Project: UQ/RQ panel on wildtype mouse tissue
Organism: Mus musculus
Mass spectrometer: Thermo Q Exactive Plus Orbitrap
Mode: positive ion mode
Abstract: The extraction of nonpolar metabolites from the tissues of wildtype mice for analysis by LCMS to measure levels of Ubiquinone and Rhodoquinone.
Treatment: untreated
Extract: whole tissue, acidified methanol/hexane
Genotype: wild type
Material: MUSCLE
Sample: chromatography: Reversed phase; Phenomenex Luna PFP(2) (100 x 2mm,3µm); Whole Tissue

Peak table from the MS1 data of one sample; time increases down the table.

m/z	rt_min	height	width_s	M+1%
963.743	9.62	2.6e4	1	-
838.601	9.62	2.1e4	1	-
916.689	9.62	4.0e4	7	-
655.383	9.62	3.3e4	14	-
955.728	9.62	3.1e4	12	-
969.727	9.62	2.7e4	4	-
800.575	9.62	2.7e4	6	-
928.719	9.62	3.8e4	2	-
674.503	9.62	2.1e4	1	-
899.739	9.63	4.0e4	3	-
681.493	9.63	2.7e4	23	-
672.519	9.63	2.3e4	2	-
639.413	9.63	2.3e4	8	-
699.395	9.63	2.2e4	4	-
799.571	9.64	4.9e4	15	-
879.603	9.64	4.7e4	8	-
619.438	9.64	4.2e4	19	-
679.470	9.64	3.3e4	3	-
947.709	9.64	3.2e4	1	-
902.692	9.64	3.0e4	4	-
963.723	9.64	3.0e4	2	-
930.696	9.64	2.5e4	2	-
853.588	9.64	2.5e4	2	-
737.535	9.64	2.4e4	2	-
659.532	9.64	2.3e4	5	-
797.547	9.64	2.3e4	2	-
786.595	9.64	2.2e4	3	-
962.724	9.64	2.1e4	1	-
705.517	9.64	2.0e4	2	-
899.720	9.64	4.9e4	2	-
843.715	9.64	3.6e4	3	-
872.756	9.64	3.5e4	1	-
655.490	9.64	2.3e4	11	-
888.741	9.64	3.0e4	3	-
693.466	9.64	2.9e4	9	-
952.694	9.64	2.8e4	1	-
645.445	9.64	2.7e4	4	-
864.630	9.64	2.6e4	6	-
716.554	9.64	2.0e4	3	70
621.443	9.64	4.9e4	7	-
773.563	9.64	4.3e4	14	61
813.609	9.64	4.3e4	5	-
649.442	9.64	4.1e4	2	-
827.599	9.64	3.8e4	8	-
605.408	9.64	3.2e4	4	-
802.604	9.64	3.0e4	8	-
757.466	9.64	2.9e4	2	-
957.709	9.64	2.7e4	5	-
793.566	9.64	2.7e4	7	-
658.511	9.64	2.6e4	7	-
809.563	9.64	2.4e4	3	-
648.476	9.64	2.4e4	5	-
948.709	9.64	2.3e4	2	-
681.500	9.64	2.2e4	1	-
640.585	9.64	2.2e4	6	-
926.717	9.65	4.7e4	3	-
759.574	9.65	4.0e4	13	-
967.690	9.65	3.2e4	3	-
900.681	9.65	2.9e4	2	-
877.753	9.65	2.6e4	5	-
809.582	9.65	2.6e4	1	-
688.520	9.65	2.3e4	2	-
970.737	9.65	2.3e4	2	-
729.528	9.65	2.3e4	4	-
771.609	9.65	2.3e4	7	-
600.472	9.65	2.1e4	7	-
953.715	9.65	4.1e4	3	-
631.551	9.65	2.3e4	4	-
830.641	9.65	2.1e4	4	-
616.625	9.65	3.5e4	4	-
955.730	9.65	3.0e4	4	-
899.735	9.66	5.0e4	2	-
840.684	9.66	3.7e4	7	-
803.601	9.66	2.8e4	1	65
789.607	9.66	2.2e4	2	-
965.705	9.66	2.1e4	1	-
947.719	9.66	3.0e4	1	-
696.655	9.66	2.5e4	15	-
836.582	9.67	2.3e4	3	-
930.686	9.67	2.1e4	1	-
855.639	9.68	4.2e4	3	-
837.594	9.68	3.5e4	3	-
757.592	9.68	3.3e4	2	-
677.480	9.68	3.0e4	1	-
827.612	9.68	2.9e4	3	62
969.735	9.68	2.3e4	2	71
926.701	9.68	4.5e4	3	-
949.688	9.68	4.4e4	1	-
872.748	9.68	4.3e4	3	-
747.521	9.68	3.6e4	3	-
757.465	9.68	3.2e4	1	-
645.453	9.68	3.1e4	3	45
952.704	9.68	2.9e4	3	-
880.636	9.68	2.8e4	4	-
803.605	9.68	2.7e4	2	-
629.616	9.68	2.6e4	9	-
954.720	9.68	2.6e4	2	-
629.486	9.68	2.5e4	3	-
963.734	9.68	2.5e4	2	82
770.624	9.68	2.5e4	3	-
967.681	9.68	2.2e4	1	-
874.803	9.68	2.2e4	2	-
853.725	9.68	2.2e4	13	-
833.425	9.68	2.1e4	1	-
796.663	9.68	2.1e4	2	-
721.492	9.68	2.0e4	5	-
929.685	9.68	4.6e4	12	-
701.400	9.68	4.1e4	3	-
616.591	9.68	3.6e4	11	21
930.677	9.68	2.7e4	1	-
861.620	9.68	2.7e4	2	-
786.591	9.68	2.5e4	2	-
851.593	9.68	2.4e4	3	-
769.606	9.68	2.2e4	1	-
707.476	9.68	2.2e4	4	-
674.493	9.68	2.1e4	3	-
659.530	9.68	2.0e4	1	-
709.506	9.69	4.5e4	6	-
688.530	9.69	2.3e4	4	-
723.503	9.69	2.2e4	3	-
699.404	9.69	2.2e4	1	-
753.499	9.69	2.2e4	5	-
747.515	9.70	2.7e4	1	-
785.597	9.70	2.6e4	2	-
881.664	9.70	4.6e4	2	-
679.475	9.70	3.6e4	2	-
766.523	9.70	2.8e4	81	-
676.443	9.70	2.3e4	2	-
868.721	9.70	5.0e4	2	-
922.761	9.70	4.9e4	2	-
652.451	9.70	4.5e4	2	50
601.517	9.70	4.1e4	3	-
651.441	9.70	3.3e4	2	-
748.537	9.70	2.7e4	15	-
940.761	9.70	2.6e4	1	-
891.703	9.71	5.8e4	2	-
787.601	9.71	4.4e4	2	-
650.438	9.71	3.9e4	2	-
812.632	9.71	3.5e4	2	-
838.654	9.71	3.0e4	1	-
928.760	9.71	2.4e4	1	-
852.644	9.71	2.4e4	1	-
888.786	9.71	2.3e4	1	-
745.561	9.71	2.0e4	3	-
814.652	9.71	5.7e4	2	-
718.571	9.71	2.1e4	1	-
821.607	9.71	2.1e4	2	-
811.612	9.71	3.1e4	3	-
648.675	9.71	2.8e4	2	-
606.791	9.71	2.6e4	2	-
757.455	9.71	2.5e4	5	-
758.589	9.71	2.5e4	3	-
679.697	9.71	2.1e4	2	-
621.751	9.71	2.4e4	1	-
658.690	9.71	2.4e4	1	-
872.726	9.72	5.6e4	4	54
622.746	9.72	2.8e4	2	-
770.582	9.72	2.6e4	5	-
838.669	9.72	2.3e4	1	-
678.697	9.72	2.2e4	3	-
624.733	9.72	2.0e4	1	-
632.775	9.72	4.2e4	2	65
807.569	9.72	3.4e4	3	-
631.781	9.72	3.4e4	2	-
623.743	9.72	2.8e4	2	-
828.667	9.72	2.4e4	1	-
798.652	9.72	2.0e4	3	-
912.745	9.72	3.3e4	1	-
626.772	9.72	2.5e4	2	57
886.737	9.72	2.4e4	1	-
657.988	9.72	2.2e4	2	-
689.729	9.72	2.2e4	2	-
852.653	9.73	2.1e4	4	-
813.679	9.74	3.3e4	2	-
601.523	9.74	5.5e4	12	-
814.670	9.74	3.5e4	2	-
752.544	9.74	3.4e4	1	-
871.744	9.74	2.5e4	1	-
805.439	9.74	3.1e4	5	-
796.570	9.74	2.9e4	3	-
839.538	9.74	2.4e4	1	-
763.612	9.75	5.4e4	9	-
758.578	9.75	3.8e4	5	52
806.447	9.75	3.7e4	5	47
602.524	9.75	2.3e4	7	-
870.719	9.75	2.2e4	2	-
744.558	9.75	3.5e4	8	-
804.437	9.75	3.1e4	3	-
808.585	9.75	2.6e4	8	-
780.572	9.75	2.5e4	7	-
847.472	9.75	2.3e4	3	-
702.543	9.76	4.3e4	9	-
768.556	9.76	3.4e4	7	-
732.560	9.76	3.3e4	3	-
782.568	9.76	2.5e4	4	-
813.535	9.76	4.8e4	1	-
873.722	9.76	2.5e4	4	-
814.688	9.76	2.4e4	2	-
796.581	9.76	2.3e4	1	-
752.558	9.76	3.8e4	5	52
